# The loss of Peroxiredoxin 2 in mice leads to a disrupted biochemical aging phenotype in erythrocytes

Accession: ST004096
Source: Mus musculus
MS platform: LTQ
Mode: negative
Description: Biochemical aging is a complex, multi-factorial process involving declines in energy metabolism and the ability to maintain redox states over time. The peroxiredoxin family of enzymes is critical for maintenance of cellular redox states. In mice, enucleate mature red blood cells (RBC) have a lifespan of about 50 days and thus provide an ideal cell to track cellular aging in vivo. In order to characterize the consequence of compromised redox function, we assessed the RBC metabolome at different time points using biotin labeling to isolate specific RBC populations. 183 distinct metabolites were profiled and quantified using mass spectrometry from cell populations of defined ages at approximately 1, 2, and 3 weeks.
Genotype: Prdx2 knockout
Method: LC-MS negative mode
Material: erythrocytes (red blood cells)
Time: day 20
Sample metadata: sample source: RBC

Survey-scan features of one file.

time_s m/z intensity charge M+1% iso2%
156 247.0 1.8e3 - - -
156 312.8 1.6e3 - - -
156 406.8 1.4e3 - - -
157 389.2 2.5e3 1 30 -
157 240.1 1.6e3 - - -
157 339.1 1.5e3 - - -
157 329.9 1.4e3 - - -
157 474.5 1.3e3 1 48 -
158 242.1 1.9e3 - - -
158 314.9 1.5e3 - - -
159 194.2 4.6e3 - - -
159 350.5 2.0e3 - - -
160 286.8 4.2e3 - - -
160 225.2 3.6e3 - - -
160 388.8 1.4e3 - - -
161 333.6 1.3e3 - - -
161 327.1 1.9e3 - - -
161 178.3 2.9e3 - - -
161 329.1 2.1e3 - - -
162 237.1 2.7e3 - - -
162 316.8 2.6e3 - - -
162 187.1 7.3e3 - - -
162 240.1 1.4e3 - - -
163 328.4 2.7e3 - - -
163 366.6 1.9e3 - - -
163 259.9 1.7e3 - - -
163 311.3 1.7e3 - - -
163 249.1 1.5e3 - - -
164 356.7 1.5e3 - - -
165 238.1 4.8e3 - - -
165 239.1 2.1e3 - - -
165 367.2 1.9e3 - - -
165 246.1 1.6e3 - - -
165 203.0 5.5e3 - - -
165 460.2 2.5e3 - - -
165 220.2 1.4e3 - - -
166 177.1 1.0e4 - - -
166 228.9 7.5e3 - - -
166 316.3 1.4e3 - - -
166 156.4 2.6e3 - - -
166 308.4 1.5e3 - - -
167 194.4 2.4e3 - - -
167 459.4 1.5e3 - - -
167 366.8 1.4e3 - - -
168 191.1 2.5e3 - - -
168 300.3 2.1e3 - - -
168 328.2 2.1e3 - - -
168 400.4 1.6e3 - - -
168 373.5 1.5e3 - - -
169 413.2 4.2e3 - - -
169 515.2 2.7e3 - - -
169 414.2 1.9e3 1 45 -
169 518.4 1.6e3 - - -
169 216.2 1.6e3 - - -
169 252.3 1.4e3 - - -
169 325.1 1.4e3 - - -
170 334.6 2.2e3 - - -
170 312.9 2.1e3 - - -
170 327.1 2.0e3 - - -
170 330.2 1.9e3 - - -
171 328.9 2.8e3 - - -
171 303.3 1.8e3 - - -
171 250.8 4.1e3 - - -
172 212.3 6.6e3 - - -
172 315.8 2.0e3 - - -
172 574.1 1.5e3 - - -
172 418.4 1.5e3 - - -
172 142.2 1.5e3 - - -
172 329.5 2.1e3 - - -
172 272.4 1.6e3 - - -
172 264.3 1.7e3 - - -
172 540.1 1.5e3 - - -
173 122.5 1.6e4 - - -
173 223.0 8.1e3 1 25 -
173 270.2 4.8e3 - - -
173 365.3 1.9e3 - - -
173 366.2 1.5e3 - - -
173 265.2 1.7e3 - - -
174 258.9 1.2e4 - - -
174 274.3 3.6e3 - - -
174 641.0 2.7e3 - - -
174 298.1 2.6e3 - - -
174 268.6 2.4e3 - - -
174 362.4 2.1e3 - - -
174 823.1 1.9e3 - - -
174 290.2 1.9e3 - - -
174 222.2 1.9e3 - - -
174 324.7 1.9e3 - - -
174 236.0 1.4e4 - - -
174 235.1 6.4e3 - - -
174 821.0 4.1e3 1 53 -
174 205.1 4.0e3 - - -
174 819.0 3.7e3 - - -
174 384.8 3.1e3 - - -
174 372.9 2.8e3 - - -
174 301.6 2.7e3 - - -
174 208.1 2.6e3 - - -
174 302.9 2.5e3 - - -
174 267.1 2.5e3 - - -
174 861.1 2.2e3 - - -
174 293.3 1.9e3 - - -
174 374.1 1.6e3 - - -
175 261.0 1.3e4 - - -
175 421.1 1.3e4 1 18 20
175 282.1 1.1e4 - - -
175 144.4 6.3e3 - - -
175 238.1 4.5e3 - - -
175 193.2 3.5e3 - - -
175 257.2 3.5e3 - - -
175 316.5 2.8e3 - - -
175 204.3 2.6e3 - - -
175 657.8 2.6e3 1 18 -
175 494.9 2.1e3 - - -
175 339.0 1.8e3 - - -
175 296.2 1.7e3 - - -
175 659.6 1.5e3 - - -
175 363.1 1.5e3 - - -
175 641.9 3.7e3 1 31 -
175 326.4 2.1e3 - - -
175 330.0 2.1e3 - - -
175 338.1 2.1e3 - - -
175 216.1 2.0e3 - - -
175 435.0 1.9e3 - - -
175 521.0 1.5e3 - - -
175 178.2 1.4e4 - - -
175 413.2 4.4e3 1 38 -
175 639.8 3.8e3 - - -
176 363.3 2.0e3 - - -
176 301.9 1.6e3 - - -
176 294.0 1.5e3 - - -
176 502.7 1.8e3 - - -
177 365.6 3.4e3 - - -
177 559.4 2.9e3 - - -
177 330.8 2.6e3 - - -
177 327.5 1.8e3 - - -
177 226.0 1.3e3 - - -
178 300.9 3.6e3 - - -
178 373.3 2.1e3 - - -
178 333.7 1.7e3 - - -
178 342.8 1.6e3 - - -
178 325.2 1.3e3 - - -
179 189.1 4.1e3 - - -
179 235.1 1.9e3 - - -
180 244.5 2.6e3 - - -
180 334.6 2.3e3 1 33 -
180 472.3 1.4e3 - - -
180 250.8 3.8e3 - - -
180 329.0 2.2e3 - - -
180 312.4 1.8e3 - - -
180 314.6 1.3e3 - - -
182 268.1 2.7e3 - - -
182 330.6 2.3e3 - - -
182 460.8 1.4e3 - - -
182 156.2 1.6e3 - - -
182 518.2 1.4e3 - - -
183 372.6 2.4e3 - - -
183 350.6 2.1e3 - - -
183 603.4 1.8e3 1 33 -
183 434.0 1.5e3 - - -
184 228.9 9.2e3 - - -
184 312.2 2.6e3 - - -
184 267.2 2.1e3 - - -
184 338.6 2.1e3 - - -
184 356.7 1.8e3 - - -
185 462.2 7.6e3 - - -
185 311.3 5.8e3 - - -
185 202.3 4.0e3 - - -
185 228.2 9.5e3 - - -
185 312.6 3.2e3 - - -
185 273.0 1.9e3 - - -
185 435.7 1.6e3 - - -
186 385.1 4.7e3 - - -
186 363.4 2.9e3 - - -
186 468.8 1.5e3 - - -
187 146.1 3.8e3 - - -
188 327.0 4.5e3 - - -
188 344.0 1.6e3 - - -
188 337.8 1.5e3 - - -
188 305.7 1.2e4 1 10 -
188 303.6 1.1e4 - - -
188 509.0 9.6e3 1 33 -
188 325.8 7.0e3 - - -
188 327.9 6.5e3 - - -
188 289.1 5.3e3 - - -
188 511.0 4.5e3 - - -
188 507.0 3.9e3 - - -
188 286.9 3.4e3 - - -
188 328.9 3.4e3 - - -
188 320.6 1.7e3 - - -
188 221.1 1.6e3 - - -
188 771.8 1.6e3 1 49 -
188 339.9 1.4e3 - - -
189 303.0 4.9e3 - - -
189 330.3 3.8e3 - - -
189 775.8 3.5e3 1 34 -
189 316.8 3.3e3 - - -
189 302.0 3.0e3 - - -
189 773.8 2.6e3 1 61 -
189 259.1 1.7e3 - - -
189 274.5 1.7e3 - - -
